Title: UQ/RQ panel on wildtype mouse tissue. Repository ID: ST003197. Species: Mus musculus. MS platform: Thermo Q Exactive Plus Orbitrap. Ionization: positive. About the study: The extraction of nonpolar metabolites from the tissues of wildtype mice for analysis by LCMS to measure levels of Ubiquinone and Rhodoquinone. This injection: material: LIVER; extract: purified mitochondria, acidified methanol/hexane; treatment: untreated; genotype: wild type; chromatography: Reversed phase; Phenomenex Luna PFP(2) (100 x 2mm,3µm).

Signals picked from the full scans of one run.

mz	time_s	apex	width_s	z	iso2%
762.562	557	1.7e4	12	-	-
954.800	558	2.2e4	5	-	-
908.693	558	2.0e4	3	-	-
905.643	559	1.9e4	1	-	-
937.829	559	1.7e4	3	-	-
659.509	559	1.6e4	5	-	-
601.465	559	1.5e4	2	-	-
701.408	559	4.2e4	15	-	-
638.617	559	2.4e4	10	-	-
899.735	559	2.0e4	2	-	-
601.475	559	1.7e4	12	-	-
689.534	559	1.6e4	3	-	-
857.671	559	1.6e4	1	1	-
649.444	559	1.6e4	6	-	-
746.559	559	1.5e4	14	-	-
835.573	560	2.2e4	9	-	-
931.679	560	1.9e4	26	-	-
837.595	560	1.6e4	9	-	-
882.652	560	1.6e4	4	-	-
899.751	560	1.7e4	2	-	-
934.700	560	1.8e4	3	-	-
645.513	560	1.7e4	2	-	-
934.881	560	1.5e4	14	-	-
645.503	560	1.6e4	2	-	-
643.521	560	1.6e4	10	-	-
753.508	561	1.7e4	3	-	-
727.458	561	1.9e4	11	-	-
861.596	561	1.7e4	6	-	-
835.575	561	1.7e4	1	-	-
700.559	561	1.5e4	11	-	-
610.616	561	4.1e4	6	-	-
704.518	561	2.1e4	22	-	-
767.531	561	1.7e4	6	-	-
871.727	562	3.0e4	13	-	-
879.605	562	2.2e4	7	-	-
866.680	562	2.0e4	17	-	-
934.709	562	2.0e4	2	-	-
677.485	562	1.6e4	9	-	-
872.747	562	1.6e4	5	-	-
951.690	562	1.5e4	2	-	-
907.675	562	5.2e4	59	1	-
898.739	562	3.7e4	2	-	-
881.645	562	2.6e4	4	-	-
835.570	562	2.0e4	4	-	-
648.475	562	1.7e4	5	-	-
905.632	562	1.5e4	3	-	-
887.710	562	1.5e4	3	-	-
910.696	562	4.1e4	74	-	-
933.696	562	3.4e4	4	-	-
913.710	562	3.4e4	22	-	-
753.518	562	1.7e4	3	-	-
791.552	562	1.6e4	2	-	-
967.694	562	1.6e4	1	-	-
776.577	562	1.6e4	10	-	-
839.644	562	1.5e4	3	-	-
937.689	562	2.7e4	3	-	-
841.680	562	2.0e4	4	-	-
649.446	562	1.8e4	3	-	-
879.594	562	1.7e4	1	-	-
751.523	562	1.6e4	2	-	-
689.527	562	1.6e4	6	-	-
914.737	562	1.5e4	3	-	-
767.522	562	1.5e4	1	-	-
682.486	563	2.0e4	25	-	-
765.518	563	1.5e4	1	-	-
731.485	563	2.0e4	13	-	-
925.738	564	2.1e4	2	-	-
702.413	564	1.8e4	6	1	-
673.526	564	1.6e4	2	-	-
928.784	564	1.5e4	2	-	-
939.712	564	2.0e4	3	-	-
748.554	564	1.9e4	11	-	-
945.718	564	1.9e4	3	-	-
906.870	564	1.7e4	1	-	-
792.574	564	1.7e4	5	-	-
601.478	564	1.7e4	3	-	-
731.478	565	1.6e4	2	-	-
765.518	565	1.6e4	2	-	-
610.633	565	3.8e4	2	-	-
638.618	565	2.7e4	9	-	-
751.532	565	2.1e4	1	-	-
700.557	565	1.5e4	10	-	-
731.486	566	2.2e4	5	-	-
905.634	566	2.2e4	2	-	-
835.577	566	1.6e4	3	-	-
732.557	566	2.1e4	17	-	-
765.527	566	1.9e4	2	-	-
927.769	566	2.2e4	2	-	-
886.708	566	1.9e4	6	-	-
610.634	567	3.9e4	1	-	-
690.525	567	1.8e4	20	-	-
677.483	567	1.6e4	2	-	-
661.505	567	2.1e4	10	-	-
645.509	567	2.1e4	15	-	-
939.721	567	2.3e4	4	-	-
928.786	567	1.8e4	3	-	-
905.639	567	1.5e4	1	-	-
635.463	567	3.2e4	41	-	-
879.606	567	2.2e4	2	-	-
938.703	567	1.8e4	2	-	-
776.575	567	1.6e4	2	-	-
836.585	567	1.5e4	9	-	-
887.690	567	1.5e4	3	-	-
686.434	567	3.5e4	82	-	-
944.716	567	1.9e4	5	-	-
788.617	567	1.9e4	8	-	-
762.564	567	1.6e4	2	-	-
925.753	567	2.4e4	2	-	-
732.562	567	1.8e4	1	-	-
689.520	567	1.5e4	1	-	-
934.701	568	2.2e4	19	-	-
710.515	568	1.8e4	3	-	-
793.573	568	1.7e4	2	-	-
629.500	568	1.6e4	6	-	-
610.618	568	4.4e4	14	-	-
729.412	568	3.7e4	10	-	-
915.690	568	3.3e4	15	-	-
937.700	568	3.3e4	5	1	-
865.676	568	2.9e4	10	-	-
941.706	568	2.8e4	4	1	-
889.664	568	2.5e4	14	1	-
751.523	568	1.9e4	3	-	-
882.651	568	1.8e4	3	-	-
863.628	568	1.8e4	1	-	-
811.565	568	1.8e4	9	-	-
702.413	568	1.7e4	8	-	-
905.623	568	1.7e4	3	-	-
835.569	568	1.6e4	3	-	-
724.517	568	1.6e4	9	-	-
936.715	568	2.5e4	19	-	-
881.638	568	2.4e4	16	-	-
916.682	569	1.8e4	7	-	-
649.444	569	1.8e4	7	-	-
601.473	569	1.5e4	2	-	-
927.783	569	3.4e4	12	-	-
841.676	569	2.3e4	2	-	-
886.704	569	2.2e4	3	-	-
866.674	569	2.1e4	1	-	-
953.793	569	1.9e4	4	-	-
969.738	569	1.8e4	3	-	-
810.553	569	2.5e4	5	-	-
905.640	569	1.8e4	3	-	-
601.467	569	1.7e4	5	-	-
648.472	569	1.5e4	6	-	-
693.485	569	1.6e4	1	-	-
605.421	570	1.8e4	6	-	-
796.528	570	1.7e4	14	-	-
882.662	570	2.0e4	3	-	-
632.649	570	1.9e4	7	-	-
689.523	570	1.6e4	3	-	-
731.492	571	2.1e4	1	-	-
866.683	571	1.5e4	3	-	-
751.532	571	1.8e4	3	-	-
704.520	571	1.8e4	8	-	-
642.514	572	2.9e4	44	-	-
928.781	572	1.7e4	2	-	-
701.403	572	2.5e4	1	-	-
879.607	572	1.9e4	3	-	-
753.513	572	1.7e4	7	-	-
774.584	572	1.7e4	6	-	-
871.727	572	2.5e4	5	-	-
943.706	572	2.3e4	1	-	-
886.705	572	1.9e4	11	-	-
762.559	572	1.6e4	9	-	-
658.511	573	2.6e4	54	-	-
630.621	573	2.3e4	10	-	-
710.509	573	1.8e4	3	-	-
835.575	573	1.8e4	9	-	-
702.523	573	1.6e4	3	-	-
666.463	573	1.5e4	76	-	-
941.704	573	2.6e4	11	-	-
908.683	573	2.1e4	1	-	-
945.734	573	1.9e4	5	-	-
633.456	573	1.7e4	8	-	-
857.664	573	1.6e4	7	-	-
969.744	573	1.5e4	2	-	-
661.505	573	2.0e4	15	-	-
673.529	573	1.6e4	12	-	-
727.457	573	1.9e4	14	-	-
643.521	574	1.5e4	5	-	-
619.440	574	1.5e4	3	-	-
912.699	574	3.1e4	7	-	-
751.526	574	2.1e4	6	-	-
649.450	574	1.7e4	1	-	-
863.626	574	1.7e4	5	-	-
656.529	574	1.6e4	4	-	-
883.678	574	4.2e4	23	-	-
937.713	574	3.4e4	15	-	-
613.615	574	3.2e4	23	-	-
908.687	574	2.7e4	9	-	-
810.556	574	2.3e4	11	-	-
645.500	574	2.0e4	1	-	-
765.524	574	1.9e4	11	-	-
632.649	574	1.9e4	3	-	-
788.609	574	1.8e4	2	-	-
732.549	574	1.8e4	2	-	-
934.716	574	1.8e4	2	-	-
914.731	574	1.6e4	5	-	-
635.463	574	2.9e4	14	-	-
731.484	574	1.9e4	5	-	-
925.718	574	1.9e4	2	1	-
710.515	574	1.9e4	2	-	-
905.636	574	1.8e4	5	-	-
927.771	574	1.8e4	6	1	-
939.714	574	1.8e4	2	-	-
884.694	575	2.5e4	2	-	-
677.486	575	2.2e4	9	-	-
748.558	575	1.8e4	5	-	-
931.669	575	1.8e4	3	-	-
861.597	575	1.7e4	9	-	-
940.733	575	1.7e4	5	-	-
811.559	575	1.7e4	2	-	-
629.500	575	1.6e4	5	-	-
744.578	575	1.6e4	21	-	-
689.529	576	1.6e4	11	-	-
702.535	576	2.0e4	14	-	-
731.490	576	1.8e4	1	-	-
732.547	576	1.8e4	1	-	-
710.509	576	1.7e4	2	-	-
788.617	576	1.5e4	1	-	-
967.707	576	1.6e4	1	-	-
939.726	577	2.6e4	12	-	-
899.747	577	2.1e4	7	-	-
631.554	577	3.1e4	16	-	-
871.725	577	2.6e4	8	-	-
889.666	577	2.3e4	12	-	-
925.750	577	2.3e4	3	-	-
879.595	577	2.0e4	1	-	-
944.719	577	1.8e4	11	-	-
866.681	577	1.8e4	9	-	-
702.526	577	1.6e4	1	-	-
882.654	577	1.5e4	2	-	-
775.580	577	1.8e4	3	-	-
811.567	577	1.8e4	4	-	-
841.672	577	1.7e4	1	-	-
916.692	578	1.8e4	7	-	-
601.466	578	1.7e4	9	-	-
762.559	578	1.5e4	3	-	-
632.648	578	1.5e4	3	-	-
892.689	579	4.2e4	23	-	-
701.410	579	3.7e4	9	1	-
865.677	579	3.2e4	6	-	-
912.709	579	3.2e4	3	-	-
884.684	579	2.9e4	18	-	-
925.741	579	2.4e4	2	-	-
938.720	579	2.3e4	6	-	-
931.671	579	2.2e4	1	-	-
942.705	579	2.0e4	4	-	-
916.682	579	1.9e4	1	-	-
914.720	579	1.8e4	2	-	-
753.511	579	1.6e4	3	-	-
969.731	579	1.5e4	1	-	-
710.509	579	1.5e4	4	-	-
689.528	579	1.5e4	3	-	-
905.634	579	1.6e4	4	-	-
819.587	580	1.5e4	3	-	-
882.647	580	1.6e4	1	-	-
610.633	580	4.4e4	2	-	-
731.483	580	2.0e4	6	-	-
702.533	580	1.9e4	4	-	-
774.580	580	1.6e4	2	-	-
605.420	580	1.8e4	12	-	-
796.529	580	1.6e4	3	-	-
925.740	581	2.1e4	2	1	-
945.733	581	2.0e4	5	-	-
879.603	581	1.8e4	1	-	-
944.726	581	1.7e4	3	-	-
916.695	581	1.6e4	2	-	-
697.656	581	1.8e4	7	-	-
616.587	581	4.5e4	90	1	-
660.494	581	2.4e4	5	-	-
704.520	582	1.8e4	6	-	-
797.555	582	1.6e4	2	-	-
793.576	582	2.6e4	2	-	-
784.475	582	2.4e4	1	-	-
608.389	582	4.0e4	1	-	-
701.404	582	3.5e4	1	-	-
920.734	582	3.3e4	1	-	-
679.483	582	2.6e4	5	-	-
881.408	582	2.5e4	1	-	-
854.579	582	2.5e4	2	-	-
657.373	582	2.3e4	1	-	-
812.498	582	2.2e4	1	-	-
613.342	582	2.2e4	1	-	-
669.417	582	1.9e4	3	1	-
638.654	582	3.9e4	1	-	-
732.555	582	2.7e4	4	-	-
642.373	582	2.3e4	5	-	-
865.681	582	2.3e4	2	-	-
913.719	582	2.3e4	2	-	-
903.751	582	2.0e4	1	-	-
601.858	582	1.7e4	1	2	-
696.434	582	1.7e4	1	-	-
751.503	582	4.6e4	3	-	-
685.400	582	4.2e4	2	-	-
737.490	582	3.0e4	1	-	-
649.435	582	2.9e4	1	1	50
832.571	582	2.5e4	1	-	-
625.393	582	2.1e4	2	-	-
933.341	582	1.8e4	1	-	-
770.438	582	1.5e4	2	-	-
794.575	583	5.3e4	2	-	-
934.320	583	4.8e4	1	-	-
614.622	583	4.4e4	3	-	-
954.362	583	3.9e4	1	-	-
863.444	583	3.7e4	2	-	-
819.414	583	3.4e4	1	-	-
983.361	583	2.9e4	2	-	-
800.464	583	2.9e4	2	-	-
936.330	583	2.1e4	1	-	-
985.630	583	2.1e4	1	-	-
841.422	583	5.0e4	1	-	-
771.430	583	3.8e4	3	-	-
807.421	583	3.1e4	3	-	-
873.723	583	3.0e4	3	-	-
905.443	583	2.8e4	1	-	-
821.578	583	2.5e4	1	-	-
628.003	583	1.9e4	1	-	-
781.991	583	1.5e4	1	-	-
929.777	583	5.5e4	1	-	-
845.442	583	4.9e4	7	1	82
815.542	583	4.5e4	2	-	-
951.300	583	3.1e4	1	-	-
840.446	583	2.8e4	1	-	-
726.509	583	2.8e4	1	-	-
871.464	583	2.4e4	2	-	-
681.698	583	2.1e4	2	-	-
804.991	583	1.9e4	1	-	-
809.591	583	1.7e4	1	-	-
819.590	583	1.7e4	2	-	-
920.348	583	3.5e4	1	-	-
760.597	583	3.0e4	1	-	-
606.783	583	2.4e4	2	-	-
636.766	583	2.3e4	2	-	-
697.666	583	2.0e4	1	-	-
818.582	583	1.9e4	2	-	-
836.605	583	1.7e4	1	-	-
747.550	583	1.7e4	1	-	-
664.099	583	1.6e4	2	-	-
628.626	583	1.5e4	1	-	-
796.576	583	3.8e4	3	-	-
761.475	583	3.2e4	1	-	-
658.695	583	2.7e4	2	-	-
761.614	583	2.4e4	1	-	-
869.700	583	2.3e4	1	-	-
676.687	583	2.3e4	2	-	-
618.130	583	1.6e4	1	-	-
631.779	583	4.8e4	1	-	-
623.727	583	4.0e4	1	-	-
621.752	583	3.9e4	1	-	-
955.779	583	3.8e4	2	-	-
648.679	583	3.6e4	2	1	-
611.727	583	3.2e4	2	-	-
679.705	583	2.8e4	2	-	-
662.716	583	2.8e4	2	-	-
886.766	583	2.7e4	1	-	-
817.454	583	2.7e4	2	-	-
612.722	583	2.5e4	2	-	-
808.574	583	2.2e4	1	-	-
657.700	583	2.0e4	1	-	-
783.001	583	1.8e4	1	-	-
994.366	583	1.6e4	1	-	-
622.745	583	4.3e4	2	-	-
647.678	583	2.7e4	1	-	-
688.720	583	2.3e4	1	-	-
624.739	583	2.3e4	1	-	-
657.986	583	2.3e4	2	-	-
677.703	583	2.2e4	2	-	-
611.245	584	2.9e4	3	-	-
613.719	584	2.6e4	2	-	-
678.703	584	2.5e4	2	-	-
630.781	584	2.1e4	2	-	-
978.377	584	2.0e4	1	-	-
726.517	584	1.9e4	2	-	-
882.908	584	1.7e4	1	-	-
772.569	584	3.7e4	2	-	-
871.445	584	3.1e4	1	-	-
984.371	584	2.6e4	2	-	-
689.716	584	2.0e4	2	-	-
700.758	584	1.9e4	1	-	-
679.591	584	1.5e4	1	-	-
609.138	584	3.2e4	2	-	-
835.607	584	2.5e4	1	-	-
897.417	584	2.5e4	1	-	-
842.961	584	2.1e4	1	-	-
956.870	584	2.0e4	1	-	-
702.542	584	1.8e4	3	-	-
895.394	584	4.7e4	2	-	-
690.729	584	2.9e4	2	-	-
614.130	584	2.7e4	1	-	-
886.924	584	2.4e4	1	-	-
603.125	584	2.4e4	1	-	-
995.375	584	2.1e4	1	-	-
610.740	584	5.2e4	3	1	-
964.880	584	2.5e4	2	2	-
613.132	584	2.3e4	2	-	-
612.124	584	1.9e4	2	-	-
627.632	584	1.9e4	1	2	-
917.411	584	3.7e4	1	2	-
896.915	584	3.5e4	3	-	-
